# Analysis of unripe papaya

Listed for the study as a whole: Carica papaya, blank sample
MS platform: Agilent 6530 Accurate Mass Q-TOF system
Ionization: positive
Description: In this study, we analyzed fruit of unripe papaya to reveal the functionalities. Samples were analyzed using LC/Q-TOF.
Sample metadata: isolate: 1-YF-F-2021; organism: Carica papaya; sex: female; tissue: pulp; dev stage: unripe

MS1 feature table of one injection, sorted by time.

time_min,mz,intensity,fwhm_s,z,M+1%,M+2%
28.83,163.076,5.5e3,5,-,-,-
28.83,532.349,3.0e3,6,1,30,-
28.84,922.010,3.1e3,3,1,17,-
28.84,553.279,1.6e3,4,-,-,-
28.84,353.269,1.9e3,7,1,38,-
28.86,537.304,2.4e3,5,-,-,-
28.86,498.349,1.9e3,2,-,-,-
28.86,399.356,1.8e3,4,-,-,-
28.87,564.313,1.6e3,6,-,-,-
28.90,228.196,1.7e3,18,-,-,-
28.90,189.112,1.6e3,5,-,-,-
28.91,171.102,2.9e3,6,-,-,-
28.91,195.104,2.6e3,6,-,-,-
28.92,163.130,3.9e3,3,-,-,-
28.92,129.054,2.7e3,5,-,-,-
28.95,373.063,2.0e3,13,-,-,-
28.96,225.094,1.8e3,4,-,-,-
28.96,163.131,4.6e3,82,-,-,-
28.97,359.050,1.9e3,4,-,-,-
28.98,261.112,2.2e3,5,-,-,-
28.98,168.051,2.0e3,20,-,-,-
28.99,141.958,2.8e3,9,-,-,-
28.99,302.231,2.1e3,4,-,-,-
29.00,171.147,1.8e3,33,-,-,-
29.01,151.035,3.6e3,31,-,-,-
29.01,306.304,1.6e3,6,-,-,-
29.03,359.044,2.1e3,5,1,28,-
29.04,168.049,2.0e3,16,-,-,-
29.04,228.193,2.0e3,7,-,-,-
29.05,302.235,1.8e3,2,-,-,-
29.06,373.061,1.9e3,3,-,-,-
29.11,359.044,1.6e3,2,-,-,-
29.12,302.230,2.1e3,4,1,23,-
29.14,141.959,2.5e3,2,-,-,-
29.18,359.043,2.3e3,3,-,-,-
29.18,111.009,1.8e3,6,-,-,-
29.18,298.081,1.7e3,6,-,-,-
29.18,315.092,2.5e3,6,-,-,-
29.18,373.058,2.0e3,9,-,-,-
29.18,332.118,2.9e3,5,1,36,24
29.19,141.958,2.3e3,7,-,-,-
29.20,297.082,5.8e3,6,-,-,-
29.20,223.062,5.0e3,3,1,25,-
29.21,281.055,1.8e3,3,-,-,-
29.22,373.061,1.8e3,6,1,29,-
29.22,239.129,4.6e3,4,-,-,-
29.22,261.110,2.3e3,8,-,-,-
29.22,302.229,2.1e3,6,-,-,-
29.23,522.355,3.3e3,5,1,29,-
29.24,414.227,1.7e3,2,-,-,-
29.25,304.297,2.6e3,21,-,-,-
29.29,270.314,4.8e3,5,-,-,-
29.32,199.171,1.6e3,2,-,-,-
29.33,221.120,4.9e3,5,1,17,-
29.34,221.116,4.6e3,4,-,-,-
29.34,171.146,2.0e3,3,-,-,-
29.35,359.050,2.0e3,4,-,-,-
29.35,286.308,2.3e3,5,-,-,-
29.37,239.126,5.8e3,7,-,-,-
29.38,373.062,2.0e3,8,-,-,-
29.40,200.199,3.5e3,6,-,-,-
29.40,515.362,2.6e3,5,2,64,-
29.42,141.958,2.6e3,28,-,-,-
29.43,359.041,1.9e3,1,-,-,-
29.45,493.853,1.9e3,2,-,-,-
29.46,171.147,1.7e3,4,-,-,-
29.46,743.395,1.6e3,7,-,-,-
29.48,151.035,3.7e3,33,-,-,-
29.48,280.261,2.8e3,7,-,-,-
29.48,280.265,2.8e3,3,-,-,-
29.49,228.194,1.6e3,9,-,-,-
29.52,375.058,1.6e3,7,-,-,-
29.52,373.058,1.9e3,2,-,-,-
29.54,228.193,1.7e3,4,-,-,-
29.56,373.061,1.9e3,5,-,-,-
29.57,163.075,5.7e3,11,-,-,-
29.57,417.236,1.9e3,5,-,-,-
29.58,114.091,1.6e3,17,-,-,-
29.58,199.164,1.6e3,1,-,-,-
29.58,435.248,1.6e3,2,1,36,-
29.59,280.261,2.7e3,5,-,-,-
29.59,125.987,1.8e3,14,-,-,-
29.60,359.045,2.3e3,15,-,-,-
29.60,110.009,5.5e3,22,-,-,-
29.60,923.011,2.5e3,2,1,21,-
29.60,304.299,1.7e3,14,-,-,-
29.61,121.051,3.3e3,2,-,-,-
29.62,125.988,1.6e3,3,-,-,-
29.63,199.168,1.7e3,6,-,-,-
29.65,168.048,1.6e3,2,-,-,-
29.66,168.050,1.9e3,44,-,-,-
29.66,199.170,1.8e3,9,-,-,-
29.66,261.111,2.5e3,7,-,-,-
29.66,373.064,2.0e3,6,-,-,-
29.69,219.193,3.6e3,8,-,-,-
29.69,450.333,2.1e3,6,-,-,-
29.71,236.221,1.8e3,7,-,-,-
29.72,239.131,5.1e3,2,-,-,-
29.72,261.109,2.7e3,16,-,-,-
29.74,471.336,1.6e3,3,-,-,-
29.74,418.797,1.9e3,7,-,-,-
29.77,239.126,5.2e3,8,1,22,-
29.77,359.043,2.2e3,4,-,-,-
29.77,836.587,1.9e3,6,1,59,-
29.78,284.184,3.1e3,6,-,-,-
29.79,149.058,4.6e3,6,-,-,-
29.79,197.095,1.6e3,4,-,-,-
29.80,375.058,1.8e3,20,-,-,-
29.80,171.148,1.8e3,6,-,-,-
29.82,127.022,2.2e3,5,-,-,-
29.82,471.340,1.6e3,7,-,-,-
29.83,163.072,5.2e3,2,-,-,-
29.84,922.010,2.3e3,2,-,-,-
29.84,792.566,4.1e3,7,-,-,-
29.85,361.043,1.6e3,9,-,-,-
29.86,396.787,1.8e3,6,2,62,-
29.86,793.565,2.1e3,7,-,-,-
29.86,168.047,2.0e3,4,-,-,-
29.87,110.009,4.9e3,48,-,-,-
29.87,151.038,2.5e3,1,-,-,-
29.87,125.987,2.0e3,2,-,-,-
29.87,228.195,1.9e3,15,-,-,-
29.87,449.334,2.3e3,2,-,-,-
29.88,406.302,1.9e3,7,-,-,-
29.89,449.327,2.0e3,4,-,-,-
29.89,114.091,1.8e3,28,-,-,-
29.89,239.130,5.4e3,13,-,-,-
29.90,127.025,2.7e3,13,-,-,-
29.91,151.035,3.6e3,45,-,-,-
29.91,922.010,1.9e3,3,-,-,-
29.93,163.131,4.4e3,22,-,-,-
29.94,373.061,2.3e3,19,-,-,-
29.96,261.110,2.8e3,39,-,-,-
29.98,171.148,1.6e3,8,-,-,-
29.99,383.289,3.1e3,7,-,-,-
30.01,293.210,2.8e3,4,-,-,-
30.04,171.147,1.7e3,1,-,-,-
30.05,228.195,1.7e3,7,-,-,-
30.06,418.297,3.9e3,3,-,-,-
30.06,405.298,3.6e3,2,-,-,-
30.06,419.306,1.6e3,6,-,-,-
30.06,239.131,5.4e3,1,-,-,-
30.06,337.219,4.7e3,2,1,26,-
30.06,705.519,4.1e3,4,-,-,-
30.07,355.231,1.6e3,2,-,-,-
30.08,141.959,1.8e3,20,-,-,-
30.09,337.216,3.9e3,2,-,-,-
30.09,359.046,2.2e3,15,-,-,-
30.12,361.046,1.6e3,12,-,-,-
30.12,127.024,2.7e3,34,-,-,-
30.13,229.143,2.9e3,7,-,-,-
30.13,373.062,2.3e3,34,-,-,-
30.13,171.150,1.9e3,7,-,-,-
30.15,922.010,2.1e3,8,1,25,-
30.16,171.148,1.9e3,7,-,-,-
30.16,359.044,2.2e3,10,-,-,-
30.16,375.059,1.7e3,32,-,-,-
30.18,405.304,1.8e3,2,-,-,-
30.20,356.351,2.5e3,12,-,-,-
30.21,261.108,2.6e3,3,-,-,-
30.21,130.159,1.7e3,1,-,-,-
30.23,151.033,2.9e3,1,-,-,-
30.25,127.071,5.3e3,2,-,-,-
30.36,267.175,2.1e3,1,-,-,-
30.37,279.234,2.7e3,4,-,-,-
30.37,359.046,2.2e3,10,-,-,-
30.37,922.010,1.9e3,6,1,26,-
30.40,207.175,5.6e3,3,1,17,-
30.40,207.173,5.3e3,7,1,18,-
30.40,171.147,1.6e3,2,-,-,-
30.43,296.258,2.3e3,5,-,-,-
30.46,228.200,1.8e3,2,-,-,-
30.46,228.196,1.8e3,24,-,-,-
30.51,114.091,1.8e3,29,-,-,-
30.52,359.043,2.3e3,7,-,-,-
30.52,361.041,1.7e3,3,-,-,-
30.55,316.279,1.6e3,3,-,-,-
30.55,922.010,3.2e3,5,1,30,-
30.55,228.196,2.2e3,10,-,-,-
30.56,340.095,1.6e3,18,-,-,-
30.57,163.131,5.1e3,31,-,-,-
30.58,163.075,5.8e3,53,-,-,-
30.60,121.051,2.5e3,5,-,-,-
30.61,261.113,2.2e3,3,-,-,-
30.62,440.358,2.5e3,1,-,-,-
30.63,373.066,2.1e3,1,-,-,-
30.65,261.109,2.6e3,13,-,-,-
30.65,528.405,1.9e3,2,-,-,-
30.66,419.311,1.9e3,2,-,-,-
30.66,361.041,1.7e3,2,1,29,-
30.67,359.043,2.3e3,4,-,-,-
30.68,361.044,1.8e3,4,-,-,-
30.69,239.129,5.3e3,4,-,-,-
30.69,151.035,2.4e3,17,-,-,-
30.69,373.065,2.0e3,1,-,-,-
30.70,528.408,1.8e3,15,-,-,-
30.72,163.076,5.3e3,5,-,-,-
30.73,337.215,2.3e3,4,1,25,-
30.75,127.023,2.4e3,27,-,-,-
30.76,163.074,5.3e3,5,-,-,-
